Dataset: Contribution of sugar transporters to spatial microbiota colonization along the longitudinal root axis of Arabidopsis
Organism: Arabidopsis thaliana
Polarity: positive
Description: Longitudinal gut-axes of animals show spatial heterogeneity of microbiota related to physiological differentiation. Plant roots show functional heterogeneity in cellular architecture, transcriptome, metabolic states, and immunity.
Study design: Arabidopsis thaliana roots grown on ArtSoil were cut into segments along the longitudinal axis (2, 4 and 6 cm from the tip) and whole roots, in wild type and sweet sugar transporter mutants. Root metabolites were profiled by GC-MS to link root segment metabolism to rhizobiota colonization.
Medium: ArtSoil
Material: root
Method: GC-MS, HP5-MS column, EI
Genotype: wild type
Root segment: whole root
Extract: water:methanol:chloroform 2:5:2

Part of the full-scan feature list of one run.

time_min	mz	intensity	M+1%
19.84	278.135	7.2e3	-
19.84	194.090	7.1e3	-
19.84	405.175	7.0e3	-
19.84	99.058	6.8e3	-
19.84	565.271	6.7e3	59
19.84	128.061	6.5e3	-
19.84	211.075	6.5e3	-
19.84	323.156	6.1e3	-
19.84	391.180	6.1e3	-
19.84	269.103	5.9e3	-
19.84	380.169	5.6e3	-
19.84	249.108	5.6e3	-
19.84	288.121	5.5e3	-
19.84	70.034	5.5e3	-
19.84	67.018	5.4e3	-
19.84	60.032	5.3e3	-
19.84	421.202	5.2e3	-
19.84	285.127	5.1e3	-
19.84	71.021	4.9e3	-
19.84	73.332	4.7e3	-
19.84	315.129	4.6e3	-
19.84	394.180	4.5e3	-
19.84	195.076	4.4e3	-
19.84	95.045	4.4e3	-
19.84	88.034	4.3e3	-
19.84	65.039	4.1e3	-
19.84	395.185	4.1e3	-
19.84	525.241	4.0e3	-
19.84	146.074	4.0e3	-
19.84	329.127	3.9e3	-
19.84	406.179	3.9e3	-
19.84	311.127	3.8e3	-
19.84	126.046	3.6e3	-
19.84	165.080	3.6e3	-
19.84	82.075	3.5e3	-
19.84	386.972	3.4e3	-
19.84	208.036	3.6e4	-
19.84	265.029	2.7e4	29
19.84	399.012	2.6e4	39
19.84	209.032	2.6e4	15
19.84	460.960	2.2e4	45
19.84	156.076	2.1e4	-
19.84	339.044	1.9e4	-
19.84	489.063	1.8e4	50
19.84	433.089	1.6e4	32
19.84	534.979	1.5e4	52
19.84	202.091	1.3e4	-
19.84	359.067	1.2e4	-
19.84	225.052	1.2e4	-
19.84	301.130	8.6e3	-
19.84	87.061	8.0e3	-
19.84	473.030	7.9e3	-
19.84	299.078	6.0e3	-
19.84	427.141	4.4e3	-
19.84	250.995	4.3e3	-
19.84	549.030	4.3e3	-
19.84	344.156	4.3e3	-
19.84	488.080	3.7e3	-
19.84	456.999	3.7e3	-
19.84	385.967	3.7e3	-
19.84	330.146	3.6e3	-
19.84	407.185	3.6e3	-
19.84	354.093	3.5e3	-
19.84	397.029	3.5e3	-
19.85	324.993	3.5e4	35
19.85	577.132	2.6e4	56
19.85	475.010	2.0e4	48
19.85	458.979	1.4e4	-
19.85	327.972	1.4e4	-
19.85	651.151	1.3e4	66
19.85	413.061	1.3e4	43
19.85	224.084	1.0e4	-
19.85	328.969	9.1e3	-
19.85	248.992	8.1e3	-
19.85	532.997	7.9e3	54
19.85	353.092	7.5e3	-
19.85	340.044	7.5e3	-
19.85	459.977	7.5e3	-
19.85	563.083	6.6e3	53
19.85	487.080	6.3e3	-
19.85	323.011	5.6e3	-
19.85	285.049	5.5e3	-
19.85	382.980	5.3e3	-
19.85	518.953	5.1e3	-
19.85	594.949	4.5e3	-
19.85	384.972	6.9e3	-
19.86	197.066	1.2e4	-
19.89	451.218	6.3e3	47
19.90	284.128	1.7e4	26
20.04	117.038	6.1e3	14
20.07	77.029	4.0e3	-
20.20	133.015	3.4e3	-
20.22	355.071	5.3e3	33
20.22	209.031	3.7e3	-
20.23	221.085	2.5e4	24
20.23	295.105	1.3e4	33
20.23	369.123	1.1e4	37
20.23	217.099	8.1e3	-
20.28	133.015	3.4e3	-
20.34	399.334	4.0e3	29
